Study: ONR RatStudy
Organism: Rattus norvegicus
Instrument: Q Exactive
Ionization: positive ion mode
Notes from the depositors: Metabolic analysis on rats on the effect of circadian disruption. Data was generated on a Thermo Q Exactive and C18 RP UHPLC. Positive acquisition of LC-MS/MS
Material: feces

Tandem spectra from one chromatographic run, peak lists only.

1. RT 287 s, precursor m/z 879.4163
m/z=147.044, I=11 / m/z=282.079, I=10 / m/z=324.087, I=12 / m/z=342.098, I=100 /
m/z=343.100, I=13 / m/z=413.264, I=12 / m/z=462.155, I=57 / m/z=463.162, I=13 /
m/z=587.240, I=63 / m/z=588.241, I=19

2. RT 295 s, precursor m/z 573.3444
m/z=146.058, I=12 / m/z=148.073, I=28 / m/z=202.084, I=100 / m/z=203.087, I=11 /
m/z=281.163, I=5 / m/z=315.168, I=64 / m/z=316.171, I=11 / m/z=327.168, I=33 /
m/z=328.172, I=6 / m/z=573.344, I=14

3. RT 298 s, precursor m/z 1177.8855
m/z=135.117, I=4 / m/z=195.138, I=4 / m/z=215.180, I=5 / m/z=221.154, I=3 /
m/z=243.211, I=4 / m/z=321.258, I=4 / m/z=339.269, I=11 / m/z=357.279, I=100 /
m/z=358.283, I=20 / m/z=375.290, I=7

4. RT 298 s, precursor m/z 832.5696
m/z=62.061, I=28 / m/z=155.010, I=5 / m/z=268.263, I=7 / m/z=299.258, I=100 /
m/z=300.261, I=21 / m/z=379.225, I=6 / m/z=422.267, I=23 / m/z=423.270, I=6 /
m/z=440.278, I=32 / m/z=441.282, I=6

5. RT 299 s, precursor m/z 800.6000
m/z=319.242, I=7 / m/z=337.253, I=38 / m/z=338.256, I=14 / m/z=355.264, I=100 /
m/z=356.267, I=38 / m/z=357.279, I=19 / m/z=373.274, I=58 / m/z=374.277, I=21 /
m/z=408.311, I=60 / m/z=409.314, I=21

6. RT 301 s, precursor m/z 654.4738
m/z=109.101, I=2 / m/z=123.117, I=2 / m/z=133.101, I=5 / m/z=147.117, I=1 /
m/z=173.133, I=5 / m/z=255.211, I=3 / m/z=301.216, I=29 / m/z=302.219, I=6 /
m/z=321.182, I=100 / m/z=339.193, I=71

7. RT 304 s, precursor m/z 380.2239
m/z=81.070, I=5 / m/z=95.086, I=5 / m/z=107.086, I=3 / m/z=109.101, I=3 /
m/z=121.102, I=3 / m/z=133.102, I=3 / m/z=321.183, I=100 / m/z=322.186, I=23 /
m/z=339.194, I=47 / m/z=340.197, I=11

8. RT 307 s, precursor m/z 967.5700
m/z=317.211, I=3 / m/z=318.214, I=1 / m/z=337.178, I=100 / m/z=338.181, I=24 /
m/z=339.193, I=62 / m/z=340.197, I=9

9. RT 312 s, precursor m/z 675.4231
m/z=191.105, I=6 / m/z=271.205, I=3 / m/z=311.164, I=3 / m/z=323.198, I=64 /
m/z=324.202, I=12 / m/z=329.173, I=9 / m/z=341.209, I=52 / m/z=342.213, I=11 /
m/z=357.204, I=100 / m/z=358.207, I=20

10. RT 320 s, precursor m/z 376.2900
m/z=95.086, I=3 / m/z=149.096, I=3 / m/z=151.076, I=100 / m/z=177.091, I=6 /
m/z=191.107, I=34 / m/z=205.122, I=7 / m/z=253.195, I=11 / m/z=254.198, I=2 /
m/z=313.216, I=5 / m/z=359.258, I=7

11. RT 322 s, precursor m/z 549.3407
m/z=59.061, I=3 / m/z=81.070, I=2 / m/z=89.060, I=2 / m/z=101.071, I=2 /
m/z=133.086, I=1 / m/z=180.102, I=12 / m/z=181.106, I=2 / m/z=229.170, I=4 /
m/z=257.165, I=100 / m/z=258.168, I=16

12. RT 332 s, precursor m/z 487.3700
m/z=81.070, I=23 / m/z=93.070, I=25 / m/z=95.086, I=24 / m/z=107.086, I=19 /
m/z=109.101, I=28 / m/z=135.117, I=31 / m/z=197.081, I=24 / m/z=253.195, I=30 /
m/z=299.200, I=30 / m/z=487.373, I=100

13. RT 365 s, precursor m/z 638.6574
m/z=89.060, I=3 / m/z=282.279, I=2 / m/z=309.326, I=42 / m/z=310.309, I=100 /
m/z=311.313, I=17 / m/z=327.337, I=30 / m/z=328.339, I=6 / m/z=392.682, I=2 /
m/z=593.597, I=18 / m/z=594.599, I=7

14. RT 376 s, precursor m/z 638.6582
m/z=68.931, I=5 / m/z=73.029, I=4 / m/z=90.902, I=5 / m/z=117.156, I=5 /
m/z=309.324, I=42 / m/z=310.309, I=100 / m/z=311.311, I=9 / m/z=327.337, I=24 /
m/z=466.334, I=5 / m/z=593.597, I=21

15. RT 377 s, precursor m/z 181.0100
m/z=98.961, I=9 / m/z=116.972, I=100 / m/z=117.980, I=4 / m/z=136.087, I=5 /
m/z=139.098, I=9 / m/z=139.988, I=82 / m/z=140.082, I=12 / m/z=140.996, I=16 /
m/z=141.066, I=8 / m/z=164.082, I=24

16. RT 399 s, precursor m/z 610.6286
m/z=91.057, I=28 / m/z=281.295, I=34 / m/z=282.278, I=73 / m/z=283.283, I=10 /
m/z=299.306, I=22 / m/z=309.325, I=28 / m/z=310.309, I=100 / m/z=311.313, I=18 /
m/z=355.070, I=18 / m/z=565.565, I=23

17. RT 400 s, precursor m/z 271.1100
m/z=50.947, I=10 / m/z=148.087, I=16 / m/z=162.998, I=20 / m/z=195.138, I=22 /
m/z=213.078, I=14 / m/z=223.276, I=17 / m/z=230.141, I=100 / m/z=231.124, I=92

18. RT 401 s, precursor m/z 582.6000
m/z=59.050, I=3 / m/z=66.890, I=3 / m/z=73.029, I=3 / m/z=280.262, I=4 /
m/z=281.295, I=47 / m/z=282.278, I=100 / m/z=283.282, I=19 / m/z=299.305, I=42 /
m/z=537.536, I=32 / m/z=538.541, I=7

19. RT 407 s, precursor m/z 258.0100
m/z=87.977, I=100 / m/z=90.977, I=16 / m/z=104.008, I=76 / m/z=105.004, I=9 /
m/z=107.061, I=5 / m/z=108.037, I=3 / m/z=147.014, I=13 / m/z=148.010, I=4 /
m/z=190.020, I=21 / m/z=241.096, I=4

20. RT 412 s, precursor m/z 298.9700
m/z=87.977, I=12 / m/z=89.060, I=11 / m/z=90.977, I=47 / m/z=104.008, I=5 /
m/z=133.086, I=5 / m/z=162.998, I=100 / m/z=164.002, I=6 / m/z=184.889, I=9 /
m/z=190.021, I=6 / m/z=230.986, I=7

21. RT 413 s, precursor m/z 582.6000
m/z=59.050, I=5 / m/z=60.064, I=5 / m/z=64.978, I=9 / m/z=107.967, I=6 /
m/z=281.295, I=41 / m/z=282.278, I=100 / m/z=283.283, I=11 / m/z=299.305, I=26 /
m/z=493.341, I=6 / m/z=537.534, I=12

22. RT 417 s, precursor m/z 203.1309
m/z=90.977, I=36 / m/z=121.016, I=8 / m/z=135.003, I=9 / m/z=139.027, I=18 /
m/z=162.043, I=100 / m/z=162.103, I=15 / m/z=162.906, I=9 / m/z=162.998, I=27 /
m/z=186.103, I=9 / m/z=203.130, I=33

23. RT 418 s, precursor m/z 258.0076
m/z=80.948, I=5 / m/z=87.977, I=100 / m/z=90.977, I=18 / m/z=104.008, I=75 /
m/z=105.004, I=9 / m/z=120.987, I=2 / m/z=147.014, I=13 / m/z=148.009, I=4 /
m/z=155.964, I=2 / m/z=190.020, I=24

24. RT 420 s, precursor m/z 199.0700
m/z=62.982, I=4 / m/z=74.097, I=15 / m/z=90.977, I=100 / m/z=100.076, I=6 /
m/z=115.964, I=9 / m/z=117.021, I=7 / m/z=117.960, I=5 / m/z=139.087, I=9 /
m/z=158.154, I=10 / m/z=182.048, I=19

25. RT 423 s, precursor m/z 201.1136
m/z=59.061, I=2 / m/z=90.977, I=100 / m/z=100.076, I=2 / m/z=117.960, I=2 /
m/z=119.018, I=2 / m/z=128.144, I=2 / m/z=161.019, I=5 / m/z=161.069, I=4 /
m/z=184.046, I=11 / m/z=201.114, I=44

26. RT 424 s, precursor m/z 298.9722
m/z=87.977, I=9 / m/z=89.060, I=6 / m/z=90.977, I=40 / m/z=104.008, I=4 /
m/z=135.002, I=4 / m/z=162.998, I=100 / m/z=164.001, I=5 / m/z=184.889, I=13 /
m/z=190.020, I=6 / m/z=230.986, I=9

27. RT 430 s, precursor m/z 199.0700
m/z=62.982, I=3 / m/z=74.097, I=9 / m/z=90.977, I=100 / m/z=98.060, I=2 /
m/z=100.076, I=3 / m/z=115.964, I=2 / m/z=117.022, I=5 / m/z=139.086, I=4 /
m/z=158.154, I=6 / m/z=182.048, I=15

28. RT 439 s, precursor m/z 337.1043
m/z=64.978, I=18 / m/z=72.078, I=3 / m/z=83.967, I=2 / m/z=90.977, I=100 /
m/z=149.072, I=3 / m/z=158.964, I=57 / m/z=184.888, I=5 / m/z=226.951, I=29 /
m/z=296.149, I=12 / m/z=337.104, I=35

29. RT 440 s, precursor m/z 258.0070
m/z=80.948, I=9 / m/z=87.977, I=100 / m/z=90.977, I=15 / m/z=104.008, I=71 /
m/z=105.003, I=9 / m/z=120.987, I=6 / m/z=147.014, I=16 / m/z=148.010, I=4 /
m/z=155.965, I=4 / m/z=190.020, I=20

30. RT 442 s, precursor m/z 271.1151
m/z=90.977, I=8 / m/z=124.087, I=4 / m/z=135.003, I=47 / m/z=148.087, I=6 /
m/z=162.998, I=26 / m/z=184.889, I=6 / m/z=225.110, I=4 / m/z=230.140, I=36 /
m/z=231.124, I=19 / m/z=271.115, I=100

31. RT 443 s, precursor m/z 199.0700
m/z=59.061, I=2 / m/z=62.982, I=4 / m/z=74.097, I=7 / m/z=90.977, I=100 /
m/z=98.060, I=2 / m/z=100.076, I=2 / m/z=117.021, I=5 / m/z=139.087, I=4 /
m/z=158.154, I=5 / m/z=182.048, I=18

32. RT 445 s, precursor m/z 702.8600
m/z=73.029, I=3 / m/z=90.977, I=42 / m/z=158.964, I=55 / m/z=162.998, I=5 /
m/z=226.952, I=100 / m/z=250.948, I=3 / m/z=294.939, I=3 / m/z=362.927, I=13 /
m/z=430.915, I=4 / m/z=689.462, I=3

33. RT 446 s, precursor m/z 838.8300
m/z=87.044, I=6 / m/z=90.977, I=37 / m/z=158.965, I=41 / m/z=162.998, I=5 /
m/z=226.952, I=100 / m/z=362.927, I=8 / m/z=377.213, I=6 / m/z=536.202, I=5 /
m/z=640.129, I=6 / m/z=788.823, I=6

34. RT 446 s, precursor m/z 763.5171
m/z=59.061, I=36 / m/z=60.045, I=11 / m/z=101.071, I=100 / m/z=102.074, I=3

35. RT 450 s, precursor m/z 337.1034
m/z=64.978, I=9 / m/z=90.977, I=100 / m/z=132.987, I=4 / m/z=149.071, I=3 /
m/z=158.964, I=58 / m/z=164.119, I=3 / m/z=172.087, I=5 / m/z=226.952, I=40 /
m/z=296.151, I=6 / m/z=337.104, I=37

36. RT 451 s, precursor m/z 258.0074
m/z=80.948, I=7 / m/z=87.977, I=100 / m/z=90.977, I=17 / m/z=104.008, I=76 /
m/z=105.004, I=8 / m/z=120.987, I=5 / m/z=147.014, I=16 / m/z=148.009, I=2 /
m/z=155.964, I=2 / m/z=190.020, I=26

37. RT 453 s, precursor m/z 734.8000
m/z=90.977, I=59 / m/z=158.964, I=52 / m/z=226.952, I=100 / m/z=335.987, I=5 /
m/z=362.926, I=8

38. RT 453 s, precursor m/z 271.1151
m/z=90.977, I=9 / m/z=124.087, I=6 / m/z=135.003, I=42 / m/z=148.087, I=6 /
m/z=149.071, I=3 / m/z=162.998, I=27 / m/z=184.889, I=5 / m/z=230.140, I=45 /
m/z=231.124, I=20 / m/z=271.115, I=100

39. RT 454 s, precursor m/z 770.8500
m/z=69.886, I=4 / m/z=90.977, I=59 / m/z=158.902, I=4 / m/z=158.964, I=54 /
m/z=162.998, I=7 / m/z=226.952, I=100 / m/z=345.907, I=4 / m/z=362.927, I=6 /
m/z=402.217, I=4 / m/z=430.915, I=5

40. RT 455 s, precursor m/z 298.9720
m/z=87.977, I=8 / m/z=89.060, I=4 / m/z=90.977, I=44 / m/z=104.008, I=5 /
m/z=135.003, I=3 / m/z=162.998, I=100 / m/z=164.001, I=6 / m/z=184.889, I=12 /
m/z=190.021, I=5 / m/z=230.985, I=8

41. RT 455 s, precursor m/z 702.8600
m/z=73.029, I=2 / m/z=89.060, I=3 / m/z=90.977, I=47 / m/z=158.964, I=60 /
m/z=226.952, I=100 / m/z=227.955, I=4 / m/z=294.938, I=7 / m/z=362.926, I=12 /
m/z=668.172, I=3 / m/z=691.698, I=2

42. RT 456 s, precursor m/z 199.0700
m/z=59.061, I=2 / m/z=62.982, I=3 / m/z=74.097, I=6 / m/z=90.977, I=100 /
m/z=98.060, I=2 / m/z=100.076, I=2 / m/z=117.021, I=6 / m/z=139.086, I=4 /
m/z=158.154, I=4 / m/z=182.048, I=16

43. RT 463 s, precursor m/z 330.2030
m/z=124.087, I=79 / m/z=148.087, I=13 / m/z=165.114, I=68 / m/z=166.098, I=19 /
m/z=207.124, I=100 / m/z=208.128, I=10 / m/z=226.878, I=25 / m/z=244.889, I=20 /
m/z=266.873, I=46 / m/z=284.884, I=26

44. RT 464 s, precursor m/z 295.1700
m/z=116.972, I=14 / m/z=208.884, I=24 / m/z=213.114, I=51 / m/z=213.889, I=20 /
m/z=231.900, I=72 / m/z=249.886, I=14 / m/z=254.140, I=25 / m/z=272.854, I=15 /
m/z=288.879, I=14 / m/z=295.166, I=100
